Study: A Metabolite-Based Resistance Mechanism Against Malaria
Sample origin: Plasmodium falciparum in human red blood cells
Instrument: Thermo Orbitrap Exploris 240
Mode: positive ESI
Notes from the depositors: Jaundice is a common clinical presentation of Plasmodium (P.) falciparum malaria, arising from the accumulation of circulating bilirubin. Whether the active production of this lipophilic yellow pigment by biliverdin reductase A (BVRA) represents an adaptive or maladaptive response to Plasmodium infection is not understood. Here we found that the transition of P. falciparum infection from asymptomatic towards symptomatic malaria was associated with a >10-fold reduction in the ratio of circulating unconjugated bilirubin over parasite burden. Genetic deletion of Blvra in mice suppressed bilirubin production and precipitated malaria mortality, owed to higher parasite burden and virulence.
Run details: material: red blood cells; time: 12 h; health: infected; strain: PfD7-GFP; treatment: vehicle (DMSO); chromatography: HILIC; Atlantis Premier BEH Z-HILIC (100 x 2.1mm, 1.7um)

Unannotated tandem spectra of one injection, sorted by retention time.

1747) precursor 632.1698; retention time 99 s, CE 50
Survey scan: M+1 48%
(297.7281 10%);(471.1277 22%);(484.1290 17%);(486.1363 21%);(499.1215 15%);(505.7997 11%);(514.1414 13%);(530.1422 16%);(544.1599 14%);(572.1526 31%);(573.1596 42%);(603.1729 21%);(604.1702 14%);(632.1724 100%)

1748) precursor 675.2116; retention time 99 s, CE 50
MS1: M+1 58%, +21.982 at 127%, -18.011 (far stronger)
(74.7668 49%);(96.1775 42%);(259.2356 45%);(558.1683 73%);(617.1840 100%)

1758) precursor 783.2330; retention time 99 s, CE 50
(135.8820 4%);(215.9862 5%);(482.1163 9%);(483.1277 14%);(497.1393 39%);(498.1499 66%);(557.1631 98%);(616.1766 100%)

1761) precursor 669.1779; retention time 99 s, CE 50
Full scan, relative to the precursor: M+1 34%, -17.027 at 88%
(224.2715 27%);(429.1127 27%);(497.1402 43%);(498.1594 33%);(557.1583 37%);(616.1798 100%)

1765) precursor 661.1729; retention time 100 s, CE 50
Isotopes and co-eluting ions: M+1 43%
(456.1021 12%);(468.1048 25%);(469.1124 24%);(470.1185 22%);(482.1223 32%);(483.1247 62%);(484.1345 28%);(485.1407 99%);(496.1339 17%);(497.1449 66%);(498.1497 96%);(499.1542 23%);(543.1471 43%);(544.1566 94%);(557.1635 100%);(558.1699 28%);(602.1568 30%);(615.1716 26%);(616.1789 39%);(617.1793 57%)

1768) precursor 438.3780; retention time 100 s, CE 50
(89.0600 100%);(102.9257 59%);(112.0120 70%);(147.9637 64%);(245.1025 64%)

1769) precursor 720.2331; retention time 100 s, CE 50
(133.1324 17%);(243.1794 17%);(313.8964 17%);(497.1417 32%);(498.1525 64%);(557.1579 98%);(616.1740 100%)

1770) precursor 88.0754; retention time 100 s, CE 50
(70.0653 36%);(88.0757 100%)

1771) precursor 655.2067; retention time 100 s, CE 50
(177.1847 85%);(196.9786 93%);(435.8945 100%);(451.1740 84%);(608.4839 87%)

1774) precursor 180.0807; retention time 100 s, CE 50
(44.9137 74%);(73.0778 58%);(87.0266 81%);(106.9953 81%);(113.0365 69%);(180.0811 100%)

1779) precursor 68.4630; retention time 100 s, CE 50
(69.0450 98%);(94.1785 100%);(150.4404 91%);(173.9949 84%);(259.5281 88%);(506.5395 91%);(569.6411 79%)

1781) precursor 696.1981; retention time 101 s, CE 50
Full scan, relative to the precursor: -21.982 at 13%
(470.1107 3%);(483.1280 9%);(484.1295 8%);(485.1333 8%);(497.1391 21%);(498.1480 35%);(499.1489 35%);(500.1562 33%);(557.1606 32%);(558.1687 15%);(559.0606 3%);(559.1683 48%);(616.1745 49%);(617.1818 11%);(618.1807 100%);(694.0970 3%)

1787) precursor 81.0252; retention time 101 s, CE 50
(42.0338 13%);(61.0106 3%);(63.0064 45%);(64.0143 8%);(64.9857 5%);(65.9935 100%)

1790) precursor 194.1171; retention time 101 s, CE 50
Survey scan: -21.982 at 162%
(48.0633 18%);(48.9535 19%);(91.9805 18%);(135.0439 100%);(194.1180 41%)

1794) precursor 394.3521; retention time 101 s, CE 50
(51.2825 83%);(62.2055 93%);(81.2181 100%);(87.0745 91%)

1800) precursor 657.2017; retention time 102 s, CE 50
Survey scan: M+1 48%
(100.8654 35%);(108.1010 34%);(139.8508 39%);(463.5570 37%);(497.1449 38%);(498.1479 82%);(557.1616 66%);(616.1782 100%)

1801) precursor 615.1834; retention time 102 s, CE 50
(467.1104 5%);(468.1052 4%);(480.1227 4%);(481.1251 10%);(482.1322 16%);(483.1256 6%);(495.1441 12%);(496.1500 55%);(497.1555 84%);(498.1493 19%);(555.1636 5%);(556.1702 76%);(557.1625 19%);(615.1832 100%)

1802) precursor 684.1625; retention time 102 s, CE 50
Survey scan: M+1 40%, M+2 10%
(73.0466 5%);(361.1549 5%);(406.1472 5%);(412.7911 5%);(497.1436 8%);(498.1470 27%);(521.1387 100%);(543.4896 5%);(550.1857 6%);(579.1472 10%);(593.1581 7%);(594.1700 70%);(612.1782 14%);(638.1617 14%);(656.1658 24%)

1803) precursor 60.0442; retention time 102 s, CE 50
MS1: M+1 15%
(43.0178 38%);(60.0443 100%)

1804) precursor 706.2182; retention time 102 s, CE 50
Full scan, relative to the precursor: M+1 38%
(111.8569 57%);(250.9157 68%);(322.8413 68%);(497.8252 57%);(498.1463 100%);(558.1600 79%);(617.1750 99%);(668.3241 67%)

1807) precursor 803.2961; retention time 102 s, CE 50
(497.1442 26%);(498.1480 52%);(557.1647 64%);(582.4008 21%);(616.1809 100%);(718.5901 18%)

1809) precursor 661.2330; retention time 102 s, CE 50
(190.0256 11%);(203.0432 11%);(271.0961 9%);(310.8598 10%);(396.8891 8%);(455.0957 13%);(456.1058 12%);(456.6649 9%);(468.1010 13%);(469.1090 13%);(470.1218 12%);(481.1123 13%);(482.1208 21%);(483.1230 47%);(484.1343 32%);(485.1421 84%);(497.1431 35%);(498.1496 100%);(499.1577 13%);(543.1505 25%);(544.1555 64%);(556.1530 15%);(557.1583 98%);(558.1683 23%);(571.1854 24%);(602.1650 15%);(615.1674 30%);(616.1757 40%);(617.1860 44%)

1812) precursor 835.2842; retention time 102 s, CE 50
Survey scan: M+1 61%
(205.8078 4%);(243.2507 5%);(296.7428 5%);(482.1199 5%);(483.1289 15%);(497.1397 34%);(498.1491 72%);(557.1614 84%);(557.2625 7%);(616.1758 100%)

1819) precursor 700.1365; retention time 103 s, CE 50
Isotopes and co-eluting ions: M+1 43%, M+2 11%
(109.9400 67%);(173.0111 71%);(266.3124 72%);(381.0095 71%);(610.1401 100%)

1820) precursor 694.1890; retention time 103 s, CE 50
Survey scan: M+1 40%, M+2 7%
(97.1119 5%);(185.2294 6%);(330.1338 5%);(483.1241 11%);(484.1263 6%);(485.1283 7%);(497.1428 29%);(498.1493 35%);(499.1490 43%);(500.1539 50%);(557.1620 44%);(558.1656 17%);(559.1691 69%);(616.1764 49%);(617.1782 12%);(618.1812 100%)

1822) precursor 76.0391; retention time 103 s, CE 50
(45.7044 34%);(53.9605 31%);(59.6490 27%);(66.4749 31%);(66.9788 34%);(76.0393 100%)

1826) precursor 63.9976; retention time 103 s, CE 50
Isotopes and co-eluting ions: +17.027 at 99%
(41.6245 73%);(43.5791 88%);(44.2711 100%);(59.6826 97%)

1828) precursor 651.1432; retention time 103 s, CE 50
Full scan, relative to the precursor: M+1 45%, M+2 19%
(100.9959 11%);(123.0639 9%);(305.3499 9%);(468.1051 13%);(482.1189 27%);(483.1267 37%);(497.1400 53%);(498.1510 52%);(541.1317 27%);(542.1401 22%);(557.1636 55%);(592.1332 13%);(615.1703 100%);(616.1776 28%);(651.1453 19%)

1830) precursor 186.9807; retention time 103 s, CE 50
(44.2769 83%);(47.5942 88%);(49.8246 95%);(50.7603 86%);(63.5960 79%);(97.9350 88%);(118.9676 100%)

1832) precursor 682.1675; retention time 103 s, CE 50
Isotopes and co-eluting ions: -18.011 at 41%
(151.9637 71%);(288.7878 69%);(291.2789 69%);(519.1463 100%)

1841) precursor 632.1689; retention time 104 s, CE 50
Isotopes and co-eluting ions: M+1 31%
(218.9701 19%);(289.2590 19%);(307.9392 20%);(470.1095 22%);(471.1228 39%);(472.1327 17%);(485.1395 37%);(513.1365 24%);(514.1471 27%);(532.0097 19%);(544.1594 33%);(572.1462 22%);(573.1627 65%);(603.1666 40%);(632.1719 100%)

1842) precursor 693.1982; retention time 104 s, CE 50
(100.9225 23%);(163.1777 22%);(329.0336 27%);(496.1479 53%);(497.1548 75%);(556.1719 73%);(615.1846 100%)

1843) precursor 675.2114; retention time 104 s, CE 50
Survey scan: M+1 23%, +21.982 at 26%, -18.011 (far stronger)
(498.1515 99%);(499.1504 100%);(558.1674 78%);(616.1754 86%);(617.1858 76%)

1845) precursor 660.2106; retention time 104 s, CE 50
(197.9356 12%);(496.1353 14%);(497.1462 41%);(498.1475 75%);(557.1630 65%);(614.1585 17%);(616.1788 100%);(632.1729 28%)

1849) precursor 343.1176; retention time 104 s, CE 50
(83.0053 87%);(162.8983 100%);(265.7021 86%);(312.7131 94%)

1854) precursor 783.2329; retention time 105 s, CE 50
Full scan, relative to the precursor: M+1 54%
(468.1018 5%);(482.1187 5%);(483.1278 11%);(497.1417 36%);(498.1498 63%);(557.1626 84%);(616.1757 100%)

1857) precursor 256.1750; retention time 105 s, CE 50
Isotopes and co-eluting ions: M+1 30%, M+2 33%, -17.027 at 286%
(72.8748 100%);(150.1353 87%);(222.8752 84%)

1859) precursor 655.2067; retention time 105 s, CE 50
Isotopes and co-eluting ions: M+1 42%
(131.0812 84%);(188.9879 66%);(228.4343 100%)

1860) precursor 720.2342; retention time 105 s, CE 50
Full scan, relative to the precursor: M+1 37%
(102.8523 23%);(133.8779 25%);(146.1820 26%);(383.9171 22%);(498.1532 48%);(557.1641 85%);(616.1755 100%);(694.9355 28%);(697.7161 24%)

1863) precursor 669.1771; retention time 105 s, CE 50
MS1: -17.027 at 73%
(120.8955 54%);(193.2190 64%);(529.4153 63%);(557.1677 87%);(573.1002 56%);(616.1763 100%);(658.6646 63%)
